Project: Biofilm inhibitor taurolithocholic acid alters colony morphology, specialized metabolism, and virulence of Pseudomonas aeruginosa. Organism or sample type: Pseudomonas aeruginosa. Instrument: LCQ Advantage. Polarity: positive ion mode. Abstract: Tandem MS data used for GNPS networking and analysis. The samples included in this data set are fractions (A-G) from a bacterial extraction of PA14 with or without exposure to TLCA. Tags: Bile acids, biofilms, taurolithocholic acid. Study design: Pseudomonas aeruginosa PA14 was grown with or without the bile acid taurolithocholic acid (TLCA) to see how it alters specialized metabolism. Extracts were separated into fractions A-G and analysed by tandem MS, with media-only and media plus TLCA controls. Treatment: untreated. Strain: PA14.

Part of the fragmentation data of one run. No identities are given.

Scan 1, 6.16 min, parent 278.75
         m/e      rel_int
=========================
      138.92            6
      148.63           33
      162.84            3
      166.56           66
      190.79            3
      204.47          100
      225.93            3
      233.30           21
      242.68           11
      248.99           10
      260.75           42
      261.74           20
      278.86           17

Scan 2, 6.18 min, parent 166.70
         m/e      rel_int
=========================
      104.78           17
      106.66           13
      108.88           18
      119.76           49
      120.82           29
      130.75           16
      132.65           28
      134.59           80
      137.66            5
      138.62           21
      147.99           25
      148.72          100
      149.89           14
      151.50           10
      152.47           53
      166.86           23

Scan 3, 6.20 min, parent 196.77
         m/e      rel_int
=========================
      112.45           14
      114.67           20
      135.25           28
      136.82           20
      150.40           10
      152.65           22
      158.57           57
      160.72            4
      163.45           70
      164.65           58
      168.89           29
      172.90           14
      176.65            4
      178.30           89
      178.91           41
      181.42          100
      182.75           14
      194.43           14
      196.71           95

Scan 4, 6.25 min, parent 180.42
         m/e      rel_int
=========================
       96.64            5
      104.71           11
      117.65            8
      120.53            3
      122.79            7
      123.62            2
      136.44            3
      151.41            8
      152.66            8
      154.85            2
      162.68          100
      163.69           10
      165.37            5
      166.23           11

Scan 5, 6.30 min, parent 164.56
         m/e      rel_int
=========================
       58.04           12
      102.77            4
      104.87           25
      105.91           11
      107.16            6
      118.51            7
      119.54           12
      120.56           13
      131.59           47
      132.55           29
      133.51           28
      149.74          100
      150.58           16
      164.92           11

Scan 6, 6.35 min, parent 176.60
         m/e      rel_int
=========================
       94.62            5
      100.55            6
      130.60           41
      132.35            2
      144.39            6
      148.45           80
      157.74            7
      158.51           15
      162.41            5
      166.35            7
      176.68          100

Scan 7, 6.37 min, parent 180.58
         m/e      rel_int
=========================
      104.83           12
      108.81            4
      117.73            4
      122.74           28
      134.90            2
      140.44            6
      148.41           28
      149.41            5
      151.74            4
      152.85           20
      162.63          100
      163.62            5
      166.41            9
      180.81           21

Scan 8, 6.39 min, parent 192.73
         m/e      rel_int
=========================
      116.61            6
      122.38            6
      132.83           11
      138.49            5
      142.84            4
      147.62            5
      148.57           22
      156.65            8
      159.61            5
      160.51            5
      164.57           33
      166.61            7
      174.60            6
      178.37           10
      179.72           20
      190.10           13
      192.65          100

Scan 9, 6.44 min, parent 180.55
         m/e      rel_int
=========================
       67.69            9
      104.65            8
      106.81           12
      110.04            4
      117.73            5
      122.62           19
      134.55            7
      136.92            6
      144.67            6
      146.47            2
      147.14            9
      148.56           33
      152.50           18
      162.67          100
      163.58            5
      180.85           61

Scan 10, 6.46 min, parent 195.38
         m/e      rel_int
=========================
       80.70            4
       88.69           10
      106.56            7
      130.87            3
      132.99            3
      134.69           11
      138.79            4
      148.61           12
      150.64           11
      162.61          100
      163.61           21
      166.39            9
      172.69            9
      177.61            8
      178.71            4
      180.44           43
      182.24            5

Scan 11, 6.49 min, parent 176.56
         m/e      rel_int
=========================
      100.74            4
      114.79            2
      130.66           37
      133.02            3
      143.63            3
      144.36            3
      148.45           44
      158.08           18
      158.92           12
      159.84            7
      160.93            4
      162.32            7
      176.66          100

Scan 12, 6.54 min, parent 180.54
         m/e      rel_int
=========================
       87.88           12
      104.70            9
      122.68           43
      134.48            8
      136.01            7
      148.88           21
      151.85            6
      152.73           12
      161.71            3
      162.74          100
      165.13           10
      180.80           27

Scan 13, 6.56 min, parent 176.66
         m/e      rel_int
=========================
      111.74           10
      114.57            3
      120.43            4
      130.67           38
      143.81            6
      148.51           57
      158.58           45
      159.52            7
      160.54           10
      162.50           15
      176.82          100

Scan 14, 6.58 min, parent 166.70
         m/e      rel_int
=========================
       74.27            6
       96.61            4
      103.85            5
      104.81           26
      119.83           25
      120.76            3
      122.61            3
      124.46            3
      130.83            6
      133.47            8
      134.50           27
      135.47            1
      136.53            3
      138.03            7
      148.58           27
      151.03            9
      152.31          100
      165.06            6
      166.72            5

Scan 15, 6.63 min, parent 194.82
         m/e      rel_int
=========================
       88.90            8
      120.75            8
      122.16            6
      126.47           17
      132.55           12
      134.93            5
      148.74           28
      150.74            5
      159.08           11
      159.69            9
      161.57           56
      162.66           93
      166.72           19
      176.61           26
      179.32          100
      180.59           43
      194.92           74

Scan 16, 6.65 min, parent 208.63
         m/e      rel_int
=========================
      115.30           12
      122.87           13
      124.02            3
      135.64           14
      138.96           13
      150.69           29
      161.46           42
      162.54           13
      175.29           36
      177.19           54
      178.73           11
      179.41           14
      189.34           17
      190.47           28
      191.69           19
      192.92           59
      193.77           15
      194.51          100
      208.81           58

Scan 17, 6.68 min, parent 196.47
         m/e      rel_int
=========================
      112.89            5
      118.69            3
      160.75            1
      163.59          100
      164.83            1
      167.61            3
      178.55           10
      180.57            9
      181.41           44
      184.62            2
      196.09            2

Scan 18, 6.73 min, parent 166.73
         m/e      rel_int
=========================
       83.11            7
       86.71           10
      104.75           40
      105.40            5
      106.89            6
      119.76           17
      133.73           12
      134.54           99
      147.86           12
      148.79           82
      151.53            9
      152.44          100
      166.78           70

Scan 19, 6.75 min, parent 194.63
         m/e      rel_int
=========================
      133.75            4
      148.65           22
      150.74           22
      152.96            6
      160.90            4
      161.59           84
      162.70           76
      166.78           17
      175.43            5
      176.76           30
      178.03            2
      178.88           17
      179.60          100
      180.54           33
      190.25            6
      194.80           30

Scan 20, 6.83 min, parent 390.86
         m/e      rel_int
=========================
      112.49            7
      120.90            2
      148.11            2
      148.88          100
      162.77            1
      165.98            2
      166.65           39
      260.33           16
      277.83            2
      278.64           68
      368.34            1

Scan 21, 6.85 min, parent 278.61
         m/e      rel_int
=========================
      112.36            5
      149.08           21
      166.60            5
      202.99           10
      204.47          100
      219.73           10
      222.45           11
      235.57           23
      250.39           15
      260.69           26
      263.93           33

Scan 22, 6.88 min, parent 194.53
         m/e      rel_int
=========================
      130.87            6
      148.74            4
      150.67           50
      160.20           10
      161.60           61
      162.66           25
      166.81           39
      176.73           38
      177.94            1
      179.47          100
      180.78            4
      194.81            9

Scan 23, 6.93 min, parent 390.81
         m/e      rel_int
=========================
      111.82            3
      112.62            3
      148.89          100
      162.79            2
      166.64           50
      257.79            1
      259.62            6
      260.46           12
      277.53            2
      278.63           89
      315.06            1
      373.08            1
      375.52            5

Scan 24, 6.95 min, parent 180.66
         m/e      rel_int
=========================
      106.45            8
      108.82            7
      122.69           12
      134.52            5
      147.49            6
      148.57           51
      149.65            7
      151.94            7
      152.68            6
      162.74           97
      165.32            4
      166.34            9
      180.82          100

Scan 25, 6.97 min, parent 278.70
         m/e      rel_int
=========================
       86.50           12
      148.85           53
      160.76            7
      162.73            5
      166.51           83
      204.57          100
      232.84            8
      246.62           18
      248.30            7
      260.65           21
      264.18           20
      276.43           12
      278.87            4

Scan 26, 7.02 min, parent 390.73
         m/e      rel_int
=========================
      112.57            4
      148.87          100
      165.95            1
      166.62           49
      260.26           19
      278.07            6
      278.68           64
      314.97            2
      371.00            2
      372.84            1

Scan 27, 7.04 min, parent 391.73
         m/e      rel_int
=========================
      111.39            1
      112.55            4
      148.86          100
      166.63           62
      167.73            1
      193.67            2
      256.83            1
      259.51           12
      260.42           35
      278.62           75
      279.81            2
      373.02            1
      391.95            1

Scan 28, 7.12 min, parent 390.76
         m/e      rel_int
=========================
      111.23            1
      112.48            3
      146.77            1
      148.86          100
      166.00            5
      166.65           56
      180.97            1
      192.12            1
      257.62            2
      258.47            2
      259.22            1
      260.42           13
      277.94            4
      278.68           65

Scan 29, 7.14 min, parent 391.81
         m/e      rel_int
=========================
      111.90            1
      112.58            3
      148.85           84
      149.73            4
      165.84            2
      166.67           52
      167.76            1
      259.25            7
      260.35           33
      261.36            5
      277.61            3
      278.64          100
      279.60            6
      315.78            2

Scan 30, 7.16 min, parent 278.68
         m/e      rel_int
=========================
      148.92           77
      166.30           36
      170.54            7
      183.65           10
      203.64           19
      204.57          100
      214.70           15
      217.00            5
      220.88            8
      225.46           18
      236.69            8
      250.16           10
      259.74            7
      260.78            7
      278.88           34

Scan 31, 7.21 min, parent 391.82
         m/e      rel_int
=========================
      111.45            3
      112.65            2
      148.27            3
      148.90           91
      149.94            4
      161.03            1
      163.88            1
      166.67           41
      168.39            1
      244.57            2
      256.52            2
      258.83            3
      259.67           10
      260.39           38
      261.50            2
      277.86            2
      278.65          100
      279.74            3
      338.50            2
      374.23            1

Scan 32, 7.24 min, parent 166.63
         m/e      rel_int
=========================
       74.73            7
      104.82           29
      106.78           13
      111.51            2
      119.87           13
      120.97           13
      122.78           17
      130.62            8
      133.47           23
      134.61          100
      137.69            9
      138.90           29
      148.16           20
      148.91           32
      150.95            5
      151.61            3
      152.57           23
      166.60           49

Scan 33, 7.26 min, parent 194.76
         m/e      rel_int
=========================
       88.65            6
       93.85           11
      104.05            1
      117.73            5
      131.94            2
      134.56            5
      138.41            2
      149.08            5
      150.74            7
      158.73           12
      161.44           60
      162.67           52
      163.48            9
      165.93            7
      166.67           17
      168.62            4
      176.81           15
      178.67            2
      179.53          100
      180.45           12
      194.99           10

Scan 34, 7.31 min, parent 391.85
         m/e      rel_int
=========================
      112.54            5
      148.86           88
      149.85            4
      165.99            2
      166.66           41
      167.64            2
      258.63            2
      259.47            5
      260.35           30
      261.50            2
      278.59          100
      279.68            5
      384.16            2

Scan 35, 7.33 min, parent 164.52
         m/e      rel_int
=========================
       94.28            7
      102.72            5
      104.72           11
      105.50           31
      117.29            7
      120.61           15
      125.56            7
      131.67           43
      132.80          100
      133.54            9
      134.62            6
      146.58           11
      149.39           82
      150.52           29
      164.67           32

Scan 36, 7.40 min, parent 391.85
         m/e      rel_int
=========================
      112.34            3
      148.83          100
      149.81            7
      159.92            1
      166.67           55
      167.52            2
      180.20            1
      258.41            2
      259.27            7
      260.32           31
      277.94           11
      278.67           85
      279.62            4

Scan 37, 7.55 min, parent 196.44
         m/e      rel_int
=========================
       85.60            2
      150.89            1
      154.34            2
      163.59          100
      164.46            1
      173.16            5
      178.82           15
      180.76           24
      181.46           22
      185.75            2

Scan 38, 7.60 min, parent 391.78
         m/e      rel_int
=========================
      112.56            5
      148.88          100
      149.95            2
      162.85            2
      166.63           39
      180.57            1
      256.32            2
      259.32            5
      260.34           42
      278.65           89
      279.64            3
      372.95            2

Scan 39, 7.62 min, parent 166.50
         m/e      rel_int
=========================
       82.73            8
      104.26           21
      108.81           11
      119.80           12
      120.48            8
      122.88           25
      124.74           10
      133.53           28
      134.69           38
      136.62           19
      138.78           14
      147.79           34
      148.74          100
      151.64           28
      152.56           57
      166.70           12

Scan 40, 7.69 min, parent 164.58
         m/e      rel_int
=========================
      102.79           13
      104.71           10
      106.51           19
      109.53            4
      119.68            3
      120.64           28
      131.52           29
      132.58          100
      133.50           25
      145.68            5
      146.68            4
      148.83            8
      149.48           36
      150.37           77

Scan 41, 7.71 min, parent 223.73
         m/e      rel_int
=========================
       97.81            5
      164.55            3
      168.38            6
      176.70           79
      177.74           20
      178.97            2
      185.39            7
      191.64          100
      192.47            7
      195.37           28
      205.78            5
      206.85           18
      209.63           27
      223.61            6

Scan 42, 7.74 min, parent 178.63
         m/e      rel_int
=========================
      114.58           16
      116.45           39
      118.42           11
      131.56           11
      132.76           40
      134.69           30
      145.66           32
      146.58            9
      147.73           17
      150.42           65
      160.74           15
      163.49           30
      164.54          100
      176.51            8
      178.76           53

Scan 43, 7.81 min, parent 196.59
         m/e      rel_int
=========================
       80.98            9
      112.80            5
      115.97            2
      134.89            8
      139.69            4
      140.76            7
      150.59            2
      161.02            9
      163.53          100
      164.74            7
      166.98            4
      169.07            8
      170.48            3
      174.30            4
      177.84            2
      178.82           21
      180.70            4
      181.45           50
      182.46           14
      196.90           23

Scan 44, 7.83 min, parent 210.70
         m/e      rel_int
=========================
       94.58           20
      107.82            4
      114.33            6
      122.53            3
      140.71           13
      145.66           15
      148.73           78
      153.76           14
      165.77            7
      166.84           17
      174.99            8
      178.65            7
      180.63            6
      183.06           26
      192.67           40
      193.61           11
      196.69           10
      210.90          100

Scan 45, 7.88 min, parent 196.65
         m/e      rel_int
=========================
      119.71            3
      151.80            3
      152.61           11
      159.98            4
      163.58          100
      164.61           17
      168.39            2
      178.69           19
      181.34           63
      182.23            9
      187.47           11
      196.88            9

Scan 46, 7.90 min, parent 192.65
         m/e      rel_int
=========================
       78.83            5
       86.89            4
       96.84            7
      116.72           26
      130.57           12
      145.19           15
      146.53           11
      148.57           40
      160.77           26
      164.78           27
      174.66            2
      177.69           48
      192.80          100

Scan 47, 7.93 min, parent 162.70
         m/e      rel_int
=========================
       88.79           14
       90.01            8
      104.80           10
      106.80           23
      116.80           20
      118.59           39
      121.29            9
      126.79            7
      129.63            9
      130.68           10
      131.90           16
      134.95           16
      144.53           17
      148.24           18
      162.71          100

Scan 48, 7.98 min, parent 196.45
         m/e      rel_int
=========================
      112.89            6
      131.58            6
      136.57            7
      152.82            5
      162.76            6
      163.59          100
      178.14            5
      178.86            8
      179.46            2
      180.09            2
      181.03           34
      181.63           21
      182.38            3
      184.48            1
      187.86            4
      196.77            7

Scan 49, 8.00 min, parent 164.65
         m/e      rel_int
=========================
       89.98            5
      104.71           11
      118.26            9
      119.59            4
      120.44            6
      131.42           52
      132.61           87
      133.71           30
      134.54            2
      136.61           13
      146.67           12
      149.69           41
      150.48          100
      164.84           22

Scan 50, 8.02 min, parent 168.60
         m/e      rel_int
=========================
      106.93            7
      108.31           35
      121.80            7
      125.21           16
      126.66           15
      133.74           15
      135.75            4
      136.72           20
      147.82            6
      148.62           11
      149.86           20
      150.74          100
      153.79           16
      154.46           11

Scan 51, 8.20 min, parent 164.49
         m/e      rel_int
=========================
       56.93           12
       88.77            7
       89.76           19
      104.80           19
      117.79            6
      119.71           14
      120.56           28
      121.99           29
      131.68           85
      132.62          100
      133.70            5
      134.55           27
      135.61            6
      136.52           10
      146.63           11
      149.45           33
      150.42           60
